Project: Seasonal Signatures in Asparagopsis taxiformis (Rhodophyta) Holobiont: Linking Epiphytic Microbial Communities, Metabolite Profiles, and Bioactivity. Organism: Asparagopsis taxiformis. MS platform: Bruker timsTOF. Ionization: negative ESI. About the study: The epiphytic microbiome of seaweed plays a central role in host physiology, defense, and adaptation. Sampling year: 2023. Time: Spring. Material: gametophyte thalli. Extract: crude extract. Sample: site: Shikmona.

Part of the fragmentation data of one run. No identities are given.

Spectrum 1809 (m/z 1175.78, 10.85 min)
1173.75 28
1175.78 100

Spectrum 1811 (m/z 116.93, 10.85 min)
100.93 49
116.59 3
116.93 100

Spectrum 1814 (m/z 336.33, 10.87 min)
336.33 100

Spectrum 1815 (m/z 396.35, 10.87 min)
336.33 100

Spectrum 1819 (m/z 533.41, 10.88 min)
473.38 100
474.39 33
475.38 5
533.35 6

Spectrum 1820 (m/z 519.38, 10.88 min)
473.39 100
474.39 55
475.38 10

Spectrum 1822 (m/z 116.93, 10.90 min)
100.93 34
116.93 100

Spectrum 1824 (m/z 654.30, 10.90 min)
118.99 4
145.03 18
168.99 5
171.01 18
189.02 27
280.98 5
312.29 100
313.29 20
484.31 57
485.31 9

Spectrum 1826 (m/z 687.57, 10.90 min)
134.89 16
641.58 100
642.58 66
643.57 31

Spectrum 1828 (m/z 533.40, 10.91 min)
473.39 100
474.39 38
475.38 9
533.35 5

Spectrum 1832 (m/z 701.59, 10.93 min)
312.29 6
641.57 100
642.58 47
643.58 11

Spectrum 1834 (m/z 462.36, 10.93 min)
112.04 54
140.07 54
166.05 100
462.36 100

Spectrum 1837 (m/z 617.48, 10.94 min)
116.93 10
143.07 5
363.19 74
364.19 33
365.18 6
381.19 8
531.37 87
532.35 6
532.37 32
533.37 21
598.32 6
601.45 100
602.45 42
603.45 9
617.48 44

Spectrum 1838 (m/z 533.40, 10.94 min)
473.38 100
474.39 36
475.38 7
533.35 6

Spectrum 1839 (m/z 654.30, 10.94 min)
145.03 8
162.98 5
171.01 7
189.02 14
312.29 100
313.29 22
484.31 30
485.31 13

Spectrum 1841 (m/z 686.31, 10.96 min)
134.89 10
296.25 7
298.27 8
312.29 11
457.26 7
641.57 100
642.57 23

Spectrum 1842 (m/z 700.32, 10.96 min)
312.29 14
476.28 5
641.57 100
642.57 29

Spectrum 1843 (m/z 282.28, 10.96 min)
282.28 100

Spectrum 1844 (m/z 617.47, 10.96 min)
363.18 84
364.19 37
365.18 10
365.19 10
531.37 100
532.37 51
533.37 16
598.20 9
601.45 77
602.45 62
603.46 12
617.48 48

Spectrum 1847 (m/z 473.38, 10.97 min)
219.09 11
387.28 15
457.35 12
458.35 7
473.38 100

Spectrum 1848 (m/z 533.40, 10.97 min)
473.38 100
474.39 36
475.38 8
533.35 5

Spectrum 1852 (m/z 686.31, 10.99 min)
134.89 20
296.26 11
297.25 7
312.29 10
312.29 9
313.29 11
641.57 100
642.57 20

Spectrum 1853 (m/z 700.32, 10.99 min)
264.99 5
312.29 37
313.29 4
476.27 6
641.57 100
642.58 40

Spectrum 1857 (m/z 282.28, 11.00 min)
281.25 100

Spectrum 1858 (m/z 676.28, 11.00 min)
126.90 51
171.10 54
199.17 62
201.08 51
283.28 51
531.38 100
617.49 83

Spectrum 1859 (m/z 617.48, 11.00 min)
116.93 5
363.19 90
364.19 36
365.19 12
531.37 100
532.37 24
533.37 6
533.38 6
601.45 78
602.45 36
603.43 8
603.46 5
617.47 19

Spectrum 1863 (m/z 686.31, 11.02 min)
134.90 29
312.29 30
496.28 9
641.57 100
642.58 21

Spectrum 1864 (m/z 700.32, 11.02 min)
264.99 5
312.29 33
313.29 11
476.28 5
496.28 9
641.57 100
642.58 21

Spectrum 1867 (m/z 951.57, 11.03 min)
116.93 7
126.91 62
305.20 11
311.30 17
473.38 8
618.49 9
619.48 9
915.60 18
916.59 11
917.60 8
951.46 10
951.57 100

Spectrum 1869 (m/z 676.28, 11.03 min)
161.10 63
285.29 100
617.49 100

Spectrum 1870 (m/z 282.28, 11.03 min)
126.90 100
219.08 100

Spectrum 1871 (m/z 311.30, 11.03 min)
221.07 16
266.82 12
311.29 100

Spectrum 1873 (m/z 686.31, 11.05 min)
134.90 8
312.29 38
313.29 8
313.30 9
641.57 100

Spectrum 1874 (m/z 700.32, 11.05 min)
312.29 35
313.30 5
476.27 9
496.28 5
516.29 4
641.57 100
642.58 28

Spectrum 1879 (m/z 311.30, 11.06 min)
311.30 100

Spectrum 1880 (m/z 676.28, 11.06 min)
126.91 100

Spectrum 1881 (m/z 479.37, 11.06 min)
143.11 100

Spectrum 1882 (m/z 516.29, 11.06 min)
436.25 83
456.26 83
473.39 100

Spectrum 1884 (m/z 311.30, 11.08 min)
172.85 11
311.29 100

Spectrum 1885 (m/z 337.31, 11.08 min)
337.31 100

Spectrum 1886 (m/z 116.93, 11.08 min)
100.93 42
116.93 100

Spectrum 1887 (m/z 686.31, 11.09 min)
126.90 13
134.89 16
312.29 29
313.30 11
641.57 100
642.57 38
643.55 10

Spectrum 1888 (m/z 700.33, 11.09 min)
312.29 36
313.29 9
456.27 4
476.28 7
496.28 8
516.28 6
641.57 100
642.58 33

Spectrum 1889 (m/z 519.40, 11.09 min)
219.09 8
473.38 100
474.39 29
475.39 15

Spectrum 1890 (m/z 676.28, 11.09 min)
126.90 100
601.45 79
617.47 76

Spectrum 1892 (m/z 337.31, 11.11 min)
337.31 100

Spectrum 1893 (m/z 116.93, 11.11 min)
100.93 32
116.93 100

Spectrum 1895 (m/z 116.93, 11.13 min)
100.93 32
116.93 100

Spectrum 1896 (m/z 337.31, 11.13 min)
337.31 100

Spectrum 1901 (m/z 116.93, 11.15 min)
100.93 37
116.93 100

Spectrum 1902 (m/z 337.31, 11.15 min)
336.32 15
337.31 100

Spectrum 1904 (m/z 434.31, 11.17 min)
126.90 87
312.29 69
338.32 100

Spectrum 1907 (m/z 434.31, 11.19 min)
337.31 100

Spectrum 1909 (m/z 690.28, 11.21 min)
136.89 37
216.83 29
284.26 97
629.49 26
642.58 100
643.58 72
644.59 27

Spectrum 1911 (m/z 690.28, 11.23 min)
216.83 19
284.26 100
285.26 29
302.99 16
642.58 71
643.58 20

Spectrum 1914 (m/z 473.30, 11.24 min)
219.09 10
387.28 6
457.36 6
458.35 8
473.39 100

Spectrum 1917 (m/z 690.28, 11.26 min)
126.91 5
136.89 7
284.26 100
285.26 23
642.57 19
643.58 10
652.54 5

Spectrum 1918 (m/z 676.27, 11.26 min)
172.06 100
617.48 92

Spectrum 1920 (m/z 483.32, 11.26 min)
421.29 100

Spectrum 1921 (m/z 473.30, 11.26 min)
407.39 6
457.35 6
473.39 100

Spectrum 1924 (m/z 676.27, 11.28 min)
284.26 60
355.62 76
601.45 65
617.48 100

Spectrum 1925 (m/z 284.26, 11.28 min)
239.08 100

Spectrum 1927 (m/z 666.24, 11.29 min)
112.99 53
532.37 59
533.38 45
602.46 69
603.45 31
604.45 32
618.48 100
619.49 59
620.48 30
